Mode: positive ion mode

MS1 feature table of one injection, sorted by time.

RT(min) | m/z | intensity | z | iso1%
15.83 | 546.491 | 5.9e1 | - | -
15.83 | 265.963 | 2.3e1 | - | -
15.83 | 493.434 | 1.4e1 | - | -
15.83 | 741.677 | 1.1e1 | - | -
15.84 | 510.497 | 6.9e1 | - | -
15.84 | 498.496 | 4.8e1 | - | -
15.84 | 635.624 | 4.4e1 | - | -
15.84 | 679.676 | 2.9e1 | - | -
15.84 | 693.683 | 2.7e1 | - | -
15.84 | 529.358 | 2.6e1 | - | -
15.84 | 142.987 | 2.3e1 | - | -
15.84 | 113.959 | 1.5e1 | - | -
15.85 | 494.465 | 4.7e1 | - | -
15.85 | 639.646 | 3.5e1 | - | -
15.85 | 698.633 | 2.5e1 | - | -
15.85 | 509.492 | 2.5e1 | - | -
15.85 | 619.433 | 1.6e1 | - | -
15.86 | 630.577 | 6.6e1 | - | -
15.86 | 184.985 | 6.5e1 | - | -
15.86 | 690.667 | 4.9e1 | - | -
15.86 | 642.578 | 4.7e1 | - | -
15.86 | 572.514 | 4.3e1 | - | -
15.86 | 561.502 | 4.3e1 | - | -
15.86 | 485.334 | 3.8e1 | - | -
15.86 | 629.586 | 3.6e1 | - | -
15.86 | 744.709 | 2.2e1 | - | -
15.86 | 784.727 | 1.0e1 | - | -
15.86 | 672.626 | 5.0e1 | - | -
15.86 | 532.474 | 4.7e1 | - | -
15.86 | 569.574 | 4.6e1 | - | -
15.86 | 492.459 | 2.6e1 | - | -
15.87 | 676.667 | 5.5e1 | - | -
15.87 | 535.495 | 3.8e1 | - | -
15.87 | 468.453 | 2.5e1 | - | -
15.88 | 638.645 | 6.2e1 | - | -
15.88 | 487.365 | 2.6e1 | - | -
15.88 | 533.484 | 2.5e1 | - | -
15.88 | 464.410 | 2.1e1 | - | -
15.89 | 702.688 | 4.0e1 | - | -
15.89 | 651.643 | 3.9e1 | - | -
15.89 | 661.649 | 3.8e1 | - | -
15.89 | 657.600 | 3.1e1 | - | -
15.89 | 626.657 | 3.1e1 | - | -
15.89 | 504.444 | 2.2e1 | - | -
15.89 | 748.733 | 2.0e1 | - | -
15.89 | 101.507 | 1.9e1 | - | -
15.89 | 743.714 | 1.3e1 | - | -
15.90 | 553.543 | 5.9e1 | - | -
15.90 | 551.533 | 5.1e1 | - | -
15.90 | 692.688 | 4.6e1 | - | -
15.90 | 182.966 | 3.9e1 | - | -
15.90 | 485.342 | 3.4e1 | - | -
15.90 | 112.516 | 2.6e1 | - | -
15.90 | 724.663 | 2.1e1 | - | -
15.91 | 551.527 | 6.6e1 | - | -
15.91 | 593.580 | 6.6e1 | - | -
15.91 | 579.564 | 6.5e1 | - | -
15.91 | 558.498 | 3.8e1 | - | -
15.91 | 158.965 | 3.8e1 | - | -
15.91 | 480.453 | 3.1e1 | - | -
15.91 | 587.531 | 2.9e1 | - | -
15.91 | 486.494 | 2.3e1 | - | -
15.91 | 746.737 | 2.2e1 | - | -
15.91 | 727.661 | 1.2e1 | - | -
15.91 | 614.558 | 5.7e1 | - | -
15.91 | 563.524 | 5.3e1 | - | -
15.91 | 140.995 | 3.8e1 | - | -
15.91 | 716.695 | 3.8e1 | - | -
15.92 | 586.530 | 4.7e1 | - | -
15.92 | 575.527 | 3.7e1 | - | -
15.92 | 613.543 | 2.5e1 | - | -
15.93 | 526.524 | 6.4e1 | - | -
15.93 | 584.502 | 2.3e1 | - | -
15.93 | 223.991 | 1.5e1 | - | -
15.93 | 713.665 | 1.4e1 | - | -
15.94 | 645.598 | 4.3e1 | - | -
15.94 | 659.615 | 4.3e1 | - | -
15.94 | 556.570 | 4.1e1 | - | -
15.94 | 413.270 | 3.6e1 | - | -
15.94 | 528.529 | 3.6e1 | - | -
15.94 | 265.960 | 3.3e1 | - | -
15.94 | 599.510 | 2.4e1 | - | -
15.94 | 243.888 | 2.1e1 | - | -
15.95 | 617.570 | 5.2e1 | - | -
15.95 | 623.630 | 4.8e1 | - | -
15.95 | 555.561 | 4.1e1 | - | -
15.95 | 629.562 | 3.4e1 | - | -
15.95 | 710.657 | 3.2e1 | - | -
15.95 | 521.483 | 3.1e1 | - | -
15.95 | 675.657 | 3.1e1 | - | -
15.95 | 507.482 | 1.9e1 | - | -
15.96 | 591.560 | 6.1e1 | - | -
15.96 | 600.540 | 6.0e1 | - | -
15.96 | 589.541 | 5.0e1 | - | -
15.96 | 700.649 | 4.4e1 | - | -
15.96 | 484.480 | 4.1e1 | - | -
15.96 | 441.320 | 4.0e1 | - | -
15.96 | 677.662 | 3.9e1 | - | -
15.96 | 615.553 | 3.6e1 | - | -
15.96 | 112.516 | 2.6e1 | - | -
15.96 | 547.495 | 2.5e1 | - | -
15.96 | 500.517 | 2.2e1 | - | -
15.96 | 186.981 | 2.1e1 | - | -
15.96 | 746.750 | 2.0e1 | - | -
15.96 | 770.823 | 1.9e1 | - | -
15.96 | 478.434 | 1.9e1 | - | -
15.96 | 393.288 | 1.9e1 | - | -
15.96 | 110.018 | 1.8e1 | - | -
15.97 | 642.592 | 5.6e1 | - | -
15.97 | 605.574 | 5.4e1 | - | -
15.97 | 518.460 | 4.4e1 | - | -
15.97 | 111.520 | 4.3e1 | - | -
15.97 | 682.643 | 4.2e1 | - | -
15.97 | 687.646 | 2.9e1 | - | -
15.97 | 559.509 | 1.8e1 | - | -
15.97 | 102.091 | 1.6e1 | - | -
15.97 | 101.007 | 1.4e1 | - | -
15.97 | 539.529 | 4.6e1 | - | -
15.97 | 654.609 | 4.2e1 | - | -
15.97 | 704.679 | 4.2e1 | - | -
15.97 | 698.664 | 3.5e1 | - | -
15.97 | 500.502 | 3.1e1 | - | -
15.97 | 655.597 | 2.6e1 | - | -
15.98 | 579.558 | 6.4e1 | - | -
15.98 | 667.673 | 3.6e1 | - | -
15.98 | 712.677 | 3.5e1 | - | -
15.98 | 182.959 | 2.5e1 | - | -
15.98 | 362.930 | 2.4e1 | - | -
15.98 | 384.334 | 1.8e1 | - | -
15.98 | 752.695 | 1.5e1 | - | -
15.99 | 652.664 | 5.5e1 | - | -
15.99 | 637.636 | 4.7e1 | - | -
15.99 | 750.743 | 2.5e1 | - | -
15.99 | 186.977 | 2.4e1 | - | -
15.99 | 545.477 | 2.0e1 | - | -
15.99 | 129.986 | 1.8e1 | - | -
16.00 | 649.636 | 5.2e1 | - | -
16.00 | 672.637 | 5.0e1 | - | -
16.00 | 413.261 | 3.3e1 | - | -
16.00 | 728.688 | 3.0e1 | - | -
16.00 | 689.668 | 3.0e1 | - | -
16.00 | 545.463 | 3.0e1 | - | -
16.00 | 693.703 | 2.2e1 | - | -
16.00 | 721.757 | 1.6e1 | - | -
16.00 | 450.374 | 1.6e1 | - | -
16.01 | 674.648 | 6.8e1 | - | -
16.01 | 534.497 | 6.6e1 | - | -
16.01 | 625.626 | 4.1e1 | - | -
16.01 | 587.524 | 3.7e1 | - | -
16.01 | 100.010 | 1.7e1 | - | -
16.02 | 567.552 | 6.7e1 | - | -
16.02 | 556.563 | 5.0e1 | - | -
16.02 | 700.662 | 3.6e1 | - | -
16.02 | 533.472 | 3.1e1 | - | -
16.02 | 585.548 | 3.0e1 | - | -
16.02 | 679.672 | 2.9e1 | - | -
16.02 | 655.586 | 2.8e1 | - | -
16.02 | 740.675 | 2.5e1 | - | -
16.02 | 713.619 | 1.9e1 | - | -
16.02 | 498.493 | 4.7e1 | - | -
16.02 | 698.639 | 3.6e1 | - | -
16.02 | 483.471 | 2.4e1 | - | -
16.02 | 357.260 | 1.0e1 | - | -
16.03 | 624.636 | 6.8e1 | - | -
16.03 | 614.559 | 6.0e1 | - | -
16.03 | 143.957 | 4.5e1 | - | -
16.03 | 575.526 | 4.4e1 | - | -
16.03 | 617.574 | 4.3e1 | - | -
16.03 | 555.569 | 4.3e1 | - | -
16.03 | 645.594 | 3.5e1 | - | -
16.03 | 527.524 | 2.8e1 | - | -
16.03 | 468.462 | 2.3e1 | - | -
16.03 | 671.620 | 2.3e1 | - | -
16.04 | 658.613 | 6.0e1 | - | -
16.04 | 600.540 | 5.7e1 | - | -
16.04 | 686.652 | 5.2e1 | - | -
16.04 | 663.655 | 5.1e1 | - | -
16.04 | 569.573 | 4.4e1 | - | -
16.04 | 687.664 | 2.7e1 | - | -
16.04 | 498.897 | 2.3e1 | - | -
16.04 | 557.475 | 1.5e1 | - | -
16.05 | 506.460 | 5.0e1 | 1 | 41
16.05 | 499.515 | 1.8e1 | - | -
16.05 | 186.149 | 1.3e1 | - | -
16.06 | 642.584 | 5.2e1 | - | -
16.06 | 603.563 | 4.6e1 | - | -
16.06 | 532.475 | 4.1e1 | - | -
16.06 | 684.636 | 3.4e1 | - | -
16.06 | 514.532 | 3.1e1 | - | -
16.06 | 714.687 | 2.9e1 | - | -
16.06 | 427.314 | 1.9e1 | - | -
16.07 | 512.512 | 6.5e1 | - | -
16.07 | 607.591 | 6.4e1 | - | -
16.07 | 265.964 | 3.5e1 | - | -
16.07 | 492.444 | 3.0e1 | 1 | 47
16.07 | 627.545 | 2.2e1 | - | -
16.07 | 715.660 | 2.2e1 | - | -
16.07 | 136.025 | 1.2e1 | - | -
16.08 | 644.601 | 7.0e1 | - | -
16.08 | 675.651 | 3.9e1 | - | -
16.08 | 598.517 | 2.8e1 | - | -
16.08 | 703.685 | 2.6e1 | - | -
16.08 | 103.954 | 2.4e1 | - | -
16.08 | 223.983 | 2.0e1 | - | -
16.08 | 421.324 | 1.8e1 | - | -
16.08 | 593.578 | 6.4e1 | - | -
16.08 | 605.582 | 5.3e1 | - | -
16.08 | 692.694 | 4.7e1 | - | -
16.08 | 625.616 | 4.4e1 | - | -
16.08 | 597.601 | 4.2e1 | - | -
16.08 | 504.444 | 2.9e1 | - | -
16.08 | 112.514 | 2.3e1 | - | -
16.08 | 471.333 | 1.8e1 | - | -
16.08 | 142.989 | 1.3e1 | - | -
16.09 | 539.523 | 4.8e1 | - | -
16.09 | 549.519 | 3.9e1 | - | -
16.09 | 684.624 | 3.6e1 | - | -
16.09 | 495.462 | 2.1e1 | - | -
16.09 | 731.706 | 1.9e1 | - | -
16.09 | 443.338 | 1.9e1 | - | -
16.09 | 100.008 | 1.3e1 | - | -
16.10 | 413.278 | 4.2e1 | - | -
16.10 | 702.681 | 3.9e1 | - | -
16.10 | 541.547 | 3.4e1 | - | -
16.10 | 700.640 | 3.2e1 | - | -
16.10 | 687.646 | 3.1e1 | - | -
16.10 | 587.513 | 3.1e1 | - | -
16.11 | 553.546 | 5.8e1 | - | -
16.11 | 520.477 | 5.0e1 | - | -
16.11 | 615.549 | 3.3e1 | - | -
16.11 | 500.520 | 1.7e1 | - | -
16.11 | 399.282 | 1.5e1 | - | -
16.11 | 770.863 | 1.3e1 | - | -
16.12 | 676.661 | 6.1e1 | - | -
16.12 | 666.682 | 5.2e1 | - | -
16.12 | 537.518 | 3.9e1 | - | -
16.12 | 485.494 | 1.9e1 | - | -
16.13 | 633.604 | 6.2e1 | - | -
16.13 | 628.569 | 5.5e1 | 1 | 62
16.13 | 525.517 | 4.5e1 | - | -
16.13 | 509.474 | 2.8e1 | - | -
16.13 | 694.629 | 2.4e1 | - | -
16.13 | 468.449 | 2.2e1 | - | -
16.13 | 695.706 | 1.6e1 | - | -
16.13 | 476.405 | 1.5e1 | - | -
16.13 | 534.502 | 6.4e1 | - | -
16.13 | 635.608 | 5.1e1 | - | -
16.13 | 603.553 | 4.3e1 | - | -
16.13 | 639.654 | 3.8e1 | - | -
16.13 | 714.671 | 3.3e1 | - | -
16.13 | 667.702 | 2.9e1 | - | -
16.13 | 533.468 | 2.8e1 | - | -
16.14 | 158.964 | 5.0e1 | - | -
16.14 | 675.661 | 2.3e1 | - | -
16.15 | 600.545 | 5.1e1 | - | -
16.15 | 430.911 | 4.9e1 | - | -
16.15 | 637.637 | 4.7e1 | - | -
16.15 | 671.616 | 3.7e1 | - | -
16.15 | 265.963 | 3.5e1 | - | -
16.15 | 736.671 | 2.5e1 | - | -
16.15 | 427.316 | 2.2e1 | - | -
16.15 | 487.352 | 1.8e1 | - | -
16.15 | 531.471 | 1.8e1 | - | -
16.16 | 678.680 | 6.1e1 | - | -
16.16 | 511.497 | 3.3e1 | - | -
16.16 | 327.252 | 1.7e1 | - | -
16.16 | 456.450 | 1.7e1 | - | -
16.17 | 610.626 | 6.5e1 | - | -
16.17 | 560.513 | 6.1e1 | - | -
16.17 | 686.655 | 4.6e1 | - | -
16.17 | 670.617 | 4.6e1 | - | -
16.17 | 512.502 | 4.5e1 | - | -
16.17 | 558.494 | 4.1e1 | - | -
16.17 | 681.701 | 1.9e1 | - | -
16.17 | 397.300 | 1.9e1 | - | -
16.18 | 684.639 | 3.4e1 | - | -
16.18 | 407.330 | 2.9e1 | - | -
16.18 | 533.481 | 2.2e1 | - | -
16.18 | 326.886 | 1.0e1 | - | -
16.18 | 605.563 | 6.5e1 | - | -
16.18 | 615.560 | 4.9e1 | - | -
16.18 | 645.585 | 4.2e1 | - | -
16.18 | 587.520 | 3.8e1 | - | -
16.18 | 547.501 | 3.2e1 | - | -
16.18 | 702.858 | 2.3e1 | - | -
16.19 | 605.576 | 6.8e1 | - | -
16.19 | 652.665 | 6.3e1 | - | -
16.19 | 644.595 | 6.1e1 | - | -
16.19 | 672.633 | 4.6e1 | - | -
16.19 | 583.580 | 4.2e1 | - | -
16.19 | 494.471 | 3.5e1 | - | -
16.19 | 682.640 | 3.4e1 | - | -
16.19 | 708.700 | 3.2e1 | - | -
16.19 | 698.648 | 2.9e1 | - | -
16.19 | 530.460 | 2.9e1 | - | -
16.20 | 542.559 | 3.7e1 | - | -
16.20 | 740.691 | 2.9e1 | - | -
16.20 | 730.702 | 2.9e1 | - | -
16.20 | 103.957 | 2.3e1 | - | -
16.20 | 754.704 | 2.2e1 | - | -
16.20 | 770.844 | 2.1e1 | - | -
16.21 | 556.563 | 4.4e1 | - | -
16.21 | 506.468 | 3.9e1 | - | -
16.21 | 663.665 | 3.8e1 | - | -
16.22 | 674.645 | 6.2e1 | - | -
16.22 | 692.691 | 5.2e1 | - | -
16.22 | 589.551 | 4.8e1 | - | -
16.22 | 537.507 | 3.9e1 | - | -
16.22 | 668.599 | 3.7e1 | - | -
16.22 | 561.512 | 2.9e1 | - | -
16.22 | 530.467 | 2.9e1 | - | -
16.22 | 703.677 | 2.7e1 | - | -
16.22 | 341.266 | 1.8e1 | - | -
16.23 | 565.537 | 6.1e1 | - | -
16.23 | 526.530 | 5.4e1 | - | -
16.23 | 651.644 | 5.2e1 | - | -
16.23 | 577.537 | 5.0e1 | - | -
16.23 | 140.994 | 2.5e1 | - | -
16.23 | 666.833 | 1.8e1 | - | -
16.23 | 384.339 | 1.5e1 | - | -
16.24 | 539.530 | 4.5e1 | - | -
16.24 | 570.592 | 4.1e1 | - | -
16.24 | 724.680 | 3.1e1 | - | -
16.24 | 599.520 | 2.6e1 | - | -
16.24 | 520.473 | 5.9e1 | - | -
16.24 | 628.567 | 5.2e1 | - | -
16.24 | 560.504 | 4.9e1 | - | -
16.24 | 631.585 | 4.7e1 | - | -
16.24 | 700.666 | 3.6e1 | - | -
16.24 | 544.482 | 3.0e1 | - | -
16.24 | 640.667 | 2.7e1 | - | -
16.24 | 726.690 | 2.5e1 | - | -
16.24 | 102.091 | 1.3e1 | - | -
16.25 | 661.631 | 5.0e1 | - | -
16.25 | 569.583 | 4.5e1 | - | -
16.25 | 555.556 | 4.1e1 | - | -
16.25 | 611.621 | 3.5e1 | - | -
16.25 | 657.590 | 3.1e1 | - | -
16.25 | 498.898 | 2.8e1 | - | -
16.25 | 728.699 | 2.6e1 | - | -
16.25 | 369.297 | 1.6e1 | - | -
16.25 | 743.725 | 1.4e1 | - | -
16.26 | 567.554 | 5.2e1 | - | -
16.26 | 672.642 | 4.8e1 | - | -
16.26 | 496.474 | 4.5e1 | - | -
16.26 | 494.462 | 3.8e1 | - | -
16.26 | 527.539 | 3.4e1 | - | -
16.26 | 518.462 | 2.9e1 | - | -
16.26 | 143.961 | 2.7e1 | - | -
16.26 | 750.776 | 1.2e1 | - | -
16.26 | 740.668 | 1.2e1 | - | -
16.27 | 265.961 | 5.2e1 | - | -
16.27 | 688.655 | 4.8e1 | - | -
16.27 | 484.484 | 4.0e1 | - | -
16.27 | 716.687 | 3.6e1 | - | -
16.27 | 575.516 | 3.5e1 | - | -
16.27 | 468.436 | 2.7e1 | - | -
16.27 | 537.898 | 1.8e1 | - | -
16.28 | 676.671 | 6.6e1 | - | -
16.28 | 540.535 | 6.5e1 | - | -
16.28 | 642.583 | 5.7e1 | - | -
16.28 | 678.682 | 5.5e1 | - | -
16.28 | 520.479 | 4.8e1 | - | -
16.28 | 546.492 | 4.7e1 | - | -
16.28 | 631.594 | 4.3e1 | - | -
16.28 | 547.487 | 4.1e1 | - | -
16.28 | 629.562 | 3.6e1 | - | -
16.28 | 518.469 | 2.9e1 | - | -
16.28 | 505.429 | 1.7e1 | - | -
16.29 | 548.511 | 6.8e1 | - | -
16.29 | 614.558 | 5.6e1 | - | -
16.29 | 633.603 | 5.3e1 | - | -
16.29 | 560.515 | 5.2e1 | - | -
16.29 | 600.540 | 5.0e1 | - | -
16.29 | 704.681 | 4.6e1 | - | -
16.29 | 633.147 | 4.1e1 | - | -
16.29 | 655.597 | 2.7e1 | - | -
16.29 | 129.987 | 2.6e1 | - | -
16.29 | 498.912 | 2.1e1 | - | -
16.29 | 838.831 | 2.1e1 | - | -
16.29 | 507.480 | 1.8e1 | - | -
16.29 | 502.418 | 1.3e1 | - | -
16.29 | 574.525 | 7.0e1 | - | -
16.29 | 575.528 | 4.3e1 | - | -
16.29 | 434.323 | 4.2e1 | - | -
16.29 | 586.527 | 4.2e1 | - | -
16.29 | 698.659 | 3.2e1 | - | -
16.29 | 514.522 | 2.5e1 | - | -
16.29 | 566.870 | 2.5e1 | - | -
16.29 | 457.324 | 2.0e1 | - | -
16.29 | 478.442 | 1.7e1 | - | -
16.30 | 569.570 | 5.9e1 | - | -
16.30 | 498.491 | 4.8e1 | - | -
16.30 | 707.719 | 2.6e1 | - | -
16.30 | 701.656 | 2.4e1 | - | -
16.30 | 702.846 | 2.2e1 | - | -
16.30 | 107.965 | 1.0e1 | - | -
16.31 | 674.653 | 6.4e1 | - | -
16.31 | 656.604 | 5.3e1 | - | -
16.31 | 692.693 | 5.2e1 | - | -
